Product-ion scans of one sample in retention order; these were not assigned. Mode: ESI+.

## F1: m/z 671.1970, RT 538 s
1. 467.106 100
2. 468.113 26
3. 469.110 17
4. 403.154 7
5. 123.046 6
6. 208.919 6
7. 470.081 6
8. 468.034 5
9. 98.926 5
10. 293.131 5
11. 314.013 5
12. 134.989 4
13. 326.120 4
14. 119.087 4
15. 137.133 4
16. 467.037 4
17. 179.053 4
18. 314.163 4

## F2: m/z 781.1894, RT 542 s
1. 781.192 100
2. 356.069 25
3. 355.067 22
4. 299.063 18
5. 300.062 15
6. 357.065 15
7. 361.031 12
8. 167.057 12
9. 223.065 11
10. 360.028 11
11. 359.024 10
12. 301.060 9
13. 358.065 8
14. 285.009 7
15. 226.042 6
16. 303.019 6
17. 224.064 5
18. 373.079 5

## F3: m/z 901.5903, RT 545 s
1. 901.587 100
2. 645.349 10
3. 659.365 7
4. 313.271 3
5. 299.257 3
6. 646.343 2
7. 314.278 2
8. 660.381 2
9. 631.323 1
10. 537.496 1
11. 145.052 1
12. 659.306 1
13. 300.260 1
14. 523.473 1
15. 327.280 1
16. 538.505 1
17. 538.475 1
18. 243.232 1

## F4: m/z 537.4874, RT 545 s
1. 282.280 100
2. 253.047 25
3. 309.109 20
4. 537.492 17
5. 365.165 15
6. 281.294 14
7. 381.799 14
8. 310.107 11
9. 123.047 9
10. 283.283 9
11. 299.298 9
12. 453.795 9
13. 408.781 9
14. 137.137 8
15. 363.167 8
16. 95.091 7
17. 426.804 7
18. 123.120 6

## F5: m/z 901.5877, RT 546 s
1. 901.586 100
2. 645.337 11
3. 659.359 5
4. 646.341 4
5. 313.270 4
6. 299.255 4
7. 631.316 4
8. 300.259 3
9. 209.079 3
10. 538.479 3
11. 328.294 2
12. 547.120 2
13. 127.040 2
14. 321.151 2
15. 314.273 2
16. 739.447 2
17. 307.125 2
18. 123.041 2

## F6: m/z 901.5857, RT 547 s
1. 901.590 100
2. 646.354 10
3. 645.343 9
4. 659.368 6
5. 313.280 4
6. 347.092 4
7. 300.263 3
8. 301.273 3
9. 299.260 2
10. 673.358 2
11. 352.126 2
12. 660.404 2
13. 415.173 2
14. 412.856 2
15. 115.044 2
16. 527.138 2
17. 631.330 2
18. 661.359 2

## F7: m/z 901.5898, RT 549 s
1. 901.589 100
2. 645.347 13
3. 659.357 7
4. 646.349 3
5. 660.361 3
6. 299.254 3
7. 300.255 2
8. 631.330 2
9. 661.372 2
10. 645.296 2
11. 313.273 1
12. 538.495 1
13. 647.342 1
14. 314.276 1
15. 145.052 1
16. 475.379 1
17. 558.515 1
18. 673.343 1

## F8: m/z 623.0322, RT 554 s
1. 540.003 100
2. 623.031 83
3. 477.988 42
4. 558.016 36
5. 393.968 25
6. 455.985 22
7. 475.994 20
8. 413.974 16
9. 415.973 15
10. 331.954 14
11. 541.006 12
12. 289.945 9
13. 457.979 8
14. 351.960 7
15. 269.937 6
16. 290.926 6
17. 287.946 5
18. 373.961 5

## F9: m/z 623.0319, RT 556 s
1. 540.005 100
2. 623.031 91
3. 477.989 45
4. 558.015 33
5. 393.970 26
6. 475.991 26
7. 455.986 21
8. 415.971 17
9. 413.977 16
10. 331.953 16
11. 541.007 11
12. 351.958 11
13. 289.943 8
14. 353.955 7
15. 478.988 7
16. 457.984 6
17. 329.957 6
18. 291.937 6

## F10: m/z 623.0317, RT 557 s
1. 540.005 100
2. 623.031 93
3. 477.988 44
4. 558.014 31
5. 393.969 25
6. 475.993 25
7. 455.987 24
8. 415.971 17
9. 541.009 15
10. 413.974 15
11. 331.951 12
12. 351.957 10
13. 289.940 8
14. 291.938 7
15. 457.984 6
16. 373.963 6
17. 559.018 6
18. 349.962 5

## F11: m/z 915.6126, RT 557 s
1. 915.605 100
2. 673.381 12
3. 645.355 9
4. 674.382 5
5. 327.286 4
6. 522.517 4
7. 299.255 4
8. 646.356 3
9. 388.982 3
10. 141.015 3
11. 309.121 2
12. 354.158 2
13. 321.090 2
14. 502.035 2
15. 167.061 2
16. 123.046 2
17. 284.813 2
18. 551.515 2

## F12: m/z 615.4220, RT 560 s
1. 615.423 100
2. 393.299 33
3. 177.058 17
4. 394.300 16
5. 245.118 14
6. 307.150 11
7. 246.119 9
8. 351.179 8
9. 123.084 8
10. 156.044 8
11. 193.092 7
12. 197.076 7
13. 287.012 6
14. 165.085 6
15. 329.167 6
16. 179.068 6
17. 263.130 6
18. 218.164 6

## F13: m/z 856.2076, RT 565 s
1. 856.216 100
2. 355.070 35
3. 357.066 29
4. 356.063 26
5. 361.025 19
6. 300.064 18
7. 359.031 16
8. 301.054 15
9. 358.068 14
10. 373.098 13
11. 167.055 13
12. 299.064 12
13. 168.052 12
14. 371.102 12
15. 360.020 12
16. 287.007 10
17. 239.098 10
18. 225.061 10

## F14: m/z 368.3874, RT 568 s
1. 368.383 100
2. 102.095 17
3. 111.085 11
4. 284.294 10
5. 232.210 8
6. 309.134 8
7. 130.097 7
8. 251.125 7
9. 303.026 7
10. 121.104 7
11. 149.060 7
12. 162.106 7
13. 137.132 7
14. 237.109 6
15. 240.159 6
16. 312.335 6
17. 331.966 6
18. 277.173 6

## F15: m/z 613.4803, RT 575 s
1. 613.481 100
2. 541.464 5
3. 355.068 3
4. 310.316 3
5. 569.482 3
6. 403.195 3
7. 471.348 2
8. 107.971 2
9. 610.329 2
10. 330.894 2
11. 361.217 2
12. 484.431 2
13. 475.228 2
14. 472.335 2
15. 205.036 2
16. 242.987 2
17. 361.147 2
18. 480.253 2

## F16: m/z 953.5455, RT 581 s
1. 563.228 100
2. 619.291 67
3. 564.233 51
4. 675.356 49
5. 731.411 36
6. 163.112 32
7. 620.297 30
8. 415.172 21
9. 676.361 20
10. 565.238 13
11. 149.059 11
12. 563.144 11
13. 732.422 9
14. 471.234 8
15. 733.418 7
16. 711.287 7
17. 416.178 7
18. 267.124 6

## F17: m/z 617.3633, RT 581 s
1. 219.174 100
2. 615.583 91
3. 540.007 27
4. 615.520 26
5. 259.168 22
6. 614.513 21
7. 477.982 20
8. 336.128 20
9. 338.114 16
10. 415.975 12
11. 203.145 10
12. 558.043 10
13. 220.179 9
14. 354.122 9
15. 181.101 8
16. 321.121 8
17. 125.017 8
18. 564.198 8

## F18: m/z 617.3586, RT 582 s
1. 615.579 100
2. 615.526 22
3. 219.175 20
4. 259.172 19
5. 540.008 15
6. 220.180 13
7. 615.405 12
8. 615.479 12
9. 558.019 11
10. 614.508 10
11. 338.118 10
12. 477.995 7
13. 181.092 6
14. 163.107 6
15. 291.127 6
16. 343.018 6
17. 309.126 5
18. 387.388 5

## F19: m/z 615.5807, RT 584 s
1. 615.573 100
2. 559.532 15
3. 219.173 12
4. 259.164 10
5. 123.090 10
6. 260.167 10
7. 336.120 9
8. 188.082 9
9. 267.110 8
10. 181.092 7
11. 151.084 7
12. 353.167 7
13. 484.344 7
14. 499.371 7
15. 466.523 7
16. 205.119 6
17. 340.160 6
18. 595.486 6

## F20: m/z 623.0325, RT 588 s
1. 540.004 100
2. 623.033 98
3. 477.987 37
4. 475.992 29
5. 393.970 27
6. 558.018 24
7. 455.991 23
8. 413.978 19
9. 331.950 18
10. 415.968 17
11. 541.011 13
12. 517.459 13
13. 229.159 12
14. 275.162 12
15. 269.933 11
16. 247.166 10
17. 291.936 8
18. 289.942 8

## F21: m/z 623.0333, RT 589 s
1. 540.007 100
2. 623.031 73
3. 477.986 42
4. 558.014 36
5. 393.968 22
6. 475.991 22
7. 455.987 19
8. 413.976 19
9. 331.952 13
10. 351.958 13
11. 415.970 12
12. 541.015 11
13. 457.978 9
14. 289.939 8
15. 373.961 7
16. 353.953 7
17. 311.945 7
18. 290.931 7

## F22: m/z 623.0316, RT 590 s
1. 540.006 100
2. 623.034 75
3. 477.990 45
4. 558.014 35
5. 393.967 34
6. 475.987 24
7. 455.986 21
8. 415.969 18
9. 413.973 16
10. 351.959 12
11. 541.004 11
12. 291.936 10
13. 331.953 9
14. 290.925 8
15. 287.944 8
16. 289.943 8
17. 411.975 7
18. 352.943 6

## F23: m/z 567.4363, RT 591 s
1. 567.438 100
2. 310.309 39
3. 282.276 24
4. 283.278 17
5. 309.331 10
6. 209.081 8
7. 327.335 8
8. 311.301 7
9. 299.304 7
10. 293.127 5
11. 311.128 5
12. 195.113 5
13. 193.076 5
14. 278.959 5
15. 453.277 5
16. 266.115 4
17. 217.148 4
18. 300.308 4

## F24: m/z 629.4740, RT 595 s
1. 629.476 100
2. 377.199 6
3. 175.071 4
4. 393.301 3
5. 123.088 2
6. 260.134 2
7. 627.458 2
8. 261.156 2
9. 178.905 2
10. 213.117 2
11. 181.080 2
12. 378.211 2
13. 167.107 2
14. 221.118 2
15. 176.061 1
16. 284.984 1
17. 329.143 1
18. 186.990 1

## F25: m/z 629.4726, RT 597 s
1. 629.473 100
2. 249.145 23
3. 194.164 15
4. 503.366 12
5. 286.985 9
6. 253.096 9
7. 151.146 8
8. 95.086 8
9. 267.150 8
10. 355.070 8
11. 167.060 8
12. 245.072 8
13. 291.154 8
14. 439.202 7
15. 252.113 7
16. 237.109 7
17. 321.163 7
18. 335.102 7

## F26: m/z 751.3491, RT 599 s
1. 583.436 100
2. 585.443 53
3. 584.432 40
4. 586.444 14
5. 190.902 8
6. 393.150 6
7. 586.380 6
8. 208.116 6
9. 587.450 6
10. 298.159 6
11. 237.108 6
12. 398.172 6
13. 147.997 5
14. 219.033 5
15. 616.875 5
16. 749.516 5
17. 407.247 5
18. 107.089 5

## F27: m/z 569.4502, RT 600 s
1. 569.455 100
2. 123.044 11
3. 567.438 11
4. 467.346 10
5. 328.333 8
6. 207.102 7
7. 207.077 7
8. 363.151 7
9. 253.109 7
10. 211.083 7
11. 282.283 7
12. 313.044 7
13. 193.053 7
14. 505.013 7
15. 223.094 6
16. 284.818 6
17. 226.947 6
18. 405.336 6

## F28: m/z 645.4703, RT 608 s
1. 543.400 100
2. 645.473 68
3. 544.406 30
4. 514.360 28
5. 643.450 21
6. 223.094 14
7. 545.396 12
8. 251.137 9
9. 239.125 7
10. 95.054 7
11. 123.044 7
12. 516.366 6
13. 643.581 6
14. 154.066 6
15. 311.147 6
16. 499.325 6
17. 500.300 6
18. 341.158 5

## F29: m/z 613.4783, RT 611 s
1. 613.478 100
2. 361.198 13
3. 310.308 3
4. 351.144 3
5. 246.169 3
6. 191.073 3
7. 138.072 3
8. 197.065 3
9. 195.094 3
10. 234.132 3
11. 295.126 3
12. 558.413 3
13. 554.421 2
14. 281.137 2
15. 362.198 2
16. 139.073 2
17. 212.144 2
18. 337.197 2

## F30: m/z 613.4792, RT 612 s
1. 613.478 100
2. 361.197 12
3. 362.196 5
4. 557.406 5
5. 123.046 3
6. 223.091 2
7. 293.121 2
8. 282.276 2
9. 558.421 2
10. 124.086 2
11. 251.003 1
12. 220.102 1
13. 310.301 1
14. 585.459 1
15. 226.947 1
16. 209.884 1
17. 242.007 1
18. 284.042 1

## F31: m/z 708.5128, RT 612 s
1. 495.262 100
2. 607.390 94
3. 551.330 89
4. 663.452 53
5. 552.334 37
6. 608.400 35
7. 496.268 35
8. 664.453 21
9. 439.204 15
10. 665.447 7
11. 553.335 6
12. 609.378 5
13. 523.463 5
14. 383.138 5
15. 497.255 4

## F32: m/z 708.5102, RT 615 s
1. 551.327 100
2. 495.264 97
3. 607.389 80
4. 663.452 43
5. 552.329 36
6. 608.392 34
7. 496.268 30
8. 664.455 19
9. 439.200 19
10. 609.397 8
11. 553.334 6
12. 497.267 6
13. 440.205 5
14. 665.456 5

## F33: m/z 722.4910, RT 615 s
1. 685.435 100
2. 495.264 43
3. 551.326 41
4. 607.389 31
5. 663.452 15
6. 552.329 14
7. 496.269 13
8. 608.393 12
9. 439.202 10
10. 664.456 7
11. 686.437 7

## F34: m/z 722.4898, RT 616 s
1. 685.434 100
2. 495.264 35
3. 551.326 33
4. 607.389 23
5. 552.331 11
6. 663.451 11
7. 496.267 10
8. 608.394 9
9. 439.199 7
10. 686.437 6
11. 664.455 5

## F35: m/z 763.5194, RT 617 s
1. 101.076 100
2. 102.081 10
3. 102.132 9
4. 607.380 7
5. 551.316 6
6. 270.079 5
7. 159.058 5
8. 211.130 5
9. 299.061 5
10. 665.324 5
11. 704.343 4
12. 293.139 4
13. 665.358 4
14. 476.334 4
15. 664.313 4
16. 176.858 4
17. 446.897 4

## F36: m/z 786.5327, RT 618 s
1. 124.089 100
2. 125.087 21
3. 195.006 13
4. 123.094 12
5. 551.333 9
6. 495.277 6
7. 122.101 5
8. 607.397 5
9. 123.044 4
10. 564.474 4

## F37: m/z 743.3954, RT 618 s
1. 685.433 100
2. 686.435 29
3. 198.977 20
4. 523.470 12
5. 524.482 12
6. 687.446 10
7. 309.130 9
8. 739.448 9
9. 420.329 8
10. 132.987 8
11. 208.099 8
12. 371.239 7
13. 325.039 7
14. 405.193 7
15. 297.127 7
16. 250.985 7
17. 360.860 7
18. 503.110 7

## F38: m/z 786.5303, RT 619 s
1. 124.090 100
2. 195.003 21
3. 125.088 14
4. 495.263 9
5. 563.454 7
6. 551.327 7
7. 125.059 6
8. 607.390 5
9. 123.044 5
10. 367.205 5
11. 609.384 4

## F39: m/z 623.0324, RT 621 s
1. 540.006 100
2. 623.033 94
3. 558.023 48
4. 477.996 36
5. 393.970 28
6. 455.982 23
7. 541.008 21
8. 415.974 21
9. 475.990 17
10. 413.976 16
11. 353.951 15
12. 457.995 15
13. 329.959 13
14. 333.947 12
15. 291.943 12
16. 331.955 12
17. 209.077 11
18. 332.938 10

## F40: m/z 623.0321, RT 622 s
1. 540.005 100
2. 623.029 86
3. 477.985 48
4. 558.019 31
5. 475.991 31
6. 455.981 29
7. 351.954 24
8. 331.954 22
9. 393.965 19
10. 541.009 19
11. 413.975 19
12. 415.970 17
13. 291.939 16
14. 204.973 13
15. 333.953 10
16. 311.960 9
17. 559.014 8
18. 560.530 8

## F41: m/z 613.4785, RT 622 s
1. 613.478 100
2. 363.211 26
3. 571.440 22
4. 361.204 19
5. 99.051 14
6. 179.065 14
7. 198.085 14
8. 282.275 13
9. 309.164 13
10. 553.438 13
11. 235.126 13
12. 345.157 13
13. 610.315 13
14. 191.075 12
15. 371.252 12
16. 225.035 12
17. 281.110 12
18. 173.018 11

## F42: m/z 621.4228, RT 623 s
1. 540.008 100
2. 558.015 62
3. 477.986 33
4. 393.967 26
5. 413.978 26
6. 475.996 23
7. 618.510 22
8. 563.478 19
9. 455.996 15
10. 541.018 11
11. 351.965 10
12. 290.933 10
13. 395.960 9
14. 168.001 8
15. 416.974 8
16. 415.979 8
17. 213.009 8
18. 285.949 8

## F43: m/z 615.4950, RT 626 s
1. 615.494 100
2. 559.515 19
3. 613.477 15
4. 560.519 6
5. 363.215 4
6. 613.420 2
7. 473.344 1
8. 587.465 1
9. 559.430 1
10. 561.527 1
11. 613.328 1

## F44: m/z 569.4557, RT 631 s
1. 569.454 100
2. 197.086 5
3. 176.073 5
4. 175.032 5
5. 312.325 5
6. 189.016 4
7. 341.163 4
8. 311.295 4
9. 309.322 4
10. 264.059 3
11. 346.261 3
12. 265.066 3
13. 309.145 3
14. 290.961 3
15. 351.154 3
16. 261.050 3
17. 197.012 3
18. 232.135 3

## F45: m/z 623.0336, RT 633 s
1. 540.004 100
2. 623.038 73
3. 558.016 31
4. 475.995 31
5. 393.972 24
6. 455.982 23
7. 477.995 21
8. 331.949 17
9. 541.009 14
10. 413.975 13
11. 415.975 12
12. 352.946 10
13. 137.062 9
14. 559.018 9
15. 457.981 9
16. 245.941 9
17. 337.221 8
18. 329.967 7

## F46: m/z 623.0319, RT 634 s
1. 540.005 100
2. 623.030 96
3. 558.008 42
4. 477.987 39
5. 455.989 26
6. 373.957 22
7. 329.957 18
8. 331.951 18
9. 541.020 17
10. 353.960 17
11. 140.063 15
12. 476.003 14
13. 393.967 14
14. 456.988 14
15. 539.937 14
16. 416.953 13
17. 290.927 13
18. 621.423 13

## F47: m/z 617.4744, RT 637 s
1. 617.471 100
2. 615.489 28
3. 615.583 18
4. 614.491 10
5. 559.515 10
6. 123.047 9
7. 365.201 8
8. 560.515 7
9. 315.188 6
10. 539.938 6
11. 193.082 6
12. 339.159 6
13. 515.247 6
14. 197.080 5
15. 351.955 5
16. 282.096 5
17. 481.290 5
18. 293.136 5

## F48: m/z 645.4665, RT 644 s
1. 577.480 100
2. 578.482 41
3. 299.256 14
4. 629.479 8
5. 123.048 7
6. 181.093 7
7. 121.105 5
8. 528.377 5
9. 179.072 5
10. 263.112 5
11. 387.182 4
12. 579.482 4
13. 573.426 4
14. 527.350 4
15. 587.516 4

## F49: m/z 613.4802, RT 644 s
1. 613.478 100
2. 361.180 3
3. 271.114 3
4. 208.112 2
5. 411.668 2
6. 273.195 2
7. 254.012 2
8. 209.127 2
9. 180.080 2
10. 251.117 2
11. 279.104 2
12. 208.899 2
13. 231.065 2
14. 363.195 2
15. 387.331 2
16. 120.047 2
17. 172.952 2
18. 475.231 2

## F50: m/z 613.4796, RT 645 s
1. 613.480 100
2. 527.366 3
3. 361.188 2
4. 189.008 2
5. 282.271 2
6. 267.119 2
7. 181.087 2
8. 409.142 2
9. 139.074 2
10. 156.999 2
11. 255.128 2
12. 243.987 1
13. 415.290 1
14. 135.007 1
15. 191.064 1
16. 194.114 1
17. 197.089 1
18. 310.305 1

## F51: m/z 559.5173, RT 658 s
1. 559.511 100
2. 135.010 10
3. 173.057 9
4. 256.247 9
5. 269.128 9
6. 132.990 9
7. 557.298 8
8. 282.128 7
9. 251.004 7
10. 225.068 7
11. 179.055 6
12. 259.089 6
13. 393.294 6
14. 557.406 6
15. 311.103 6
16. 164.082 6
17. 176.072 6
18. 161.021 6

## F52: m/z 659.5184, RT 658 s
1. 659.525 100
2. 591.483 24
3. 545.424 14
4. 592.513 10
5. 319.023 9
6. 237.103 8
7. 173.019 7
8. 546.427 7
9. 251.124 6
10. 656.612 6
11. 296.968 6
12. 489.360 6
13. 424.090 6
14. 353.160 6
15. 162.050 5
16. 615.487 5
17. 319.224 5
18. 187.084 5

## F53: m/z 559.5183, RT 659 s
1. 559.517 100
2. 226.956 8
3. 403.328 7
4. 425.182 6
5. 268.819 5
6. 184.887 5
7. 309.126 5
8. 358.199 5
9. 483.254 5
10. 137.102 5
11. 170.998 4
12. 195.065 4
13. 174.013 4
14. 187.034 4
15. 210.945 4
16. 333.274 4
17. 159.020 4
18. 368.072 4

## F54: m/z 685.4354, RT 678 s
1. 685.435 100
2. 312.294 11
3. 176.067 9
4. 217.087 8
5. 616.502 7
6. 175.044 7
7. 311.301 7
8. 122.985 6
9. 223.104 6
10. 681.585 5
11. 251.104 5
12. 263.058 5
13. 367.922 5
14. 212.990 5
15. 249.152 5
16. 315.151 5
17. 411.192 5
18. 627.453 5

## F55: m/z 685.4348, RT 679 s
1. 685.437 100
2. 447.284 8
3. 209.077 8
4. 251.127 7
5. 259.097 7
6. 158.955 7
7. 197.076 6
8. 275.017 6
9. 235.104 6
10. 614.556 6
11. 121.061 5
12. 304.961 5
13. 176.064 5
14. 343.233 5
15. 535.344 5
16. 173.059 5
17. 516.112 5
18. 166.099 5

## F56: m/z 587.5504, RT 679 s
1. 587.547 100
2. 284.295 37
3. 221.114 7
4. 259.134 6
5. 285.103 6
6. 309.125 5
7. 176.045 5
8. 267.112 5
9. 134.080 5
10. 147.047 5
11. 519.266 5
12. 219.067 5
13. 104.110 5
14. 489.274 5
15. 365.146 5
16. 353.190 5
17. 206.091 4
18. 301.071 4

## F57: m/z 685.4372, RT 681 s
1. 685.440 100
2. 237.110 8
3. 197.081 6
4. 130.970 6
5. 204.044 6
6. 176.065 6
7. 343.221 6
8. 506.183 5
9. 291.129 5
10. 124.084 5
11. 128.961 5
12. 215.105 5
13. 325.207 5
14. 195.105 5
15. 501.384 5
16. 267.122 5
17. 248.060 5
18. 158.963 5

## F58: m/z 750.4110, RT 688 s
1. 709.382 100
2. 711.380 51
3. 710.387 41
4. 712.381 15
5. 713.384 4

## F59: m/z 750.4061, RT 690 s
1. 709.380 100
2. 711.380 50
3. 710.384 45
4. 712.383 17

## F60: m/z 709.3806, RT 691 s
1. 709.382 100
2. 551.330 29
3. 495.268 13
4. 663.452 10
5. 253.117 9
6. 311.293 8
7. 607.369 7
8. 608.399 7
9. 291.152 7
10. 496.259 6
11. 707.156 6
12. 137.062 5
13. 693.397 5
14. 201.011 5
15. 369.156 5
16. 264.980 5
17. 103.018 5
18. 173.117 5

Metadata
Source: Bacillus subtilis
Instrument: maXis
Genotype: morphotype ML
Strain: EA-CB0015
Data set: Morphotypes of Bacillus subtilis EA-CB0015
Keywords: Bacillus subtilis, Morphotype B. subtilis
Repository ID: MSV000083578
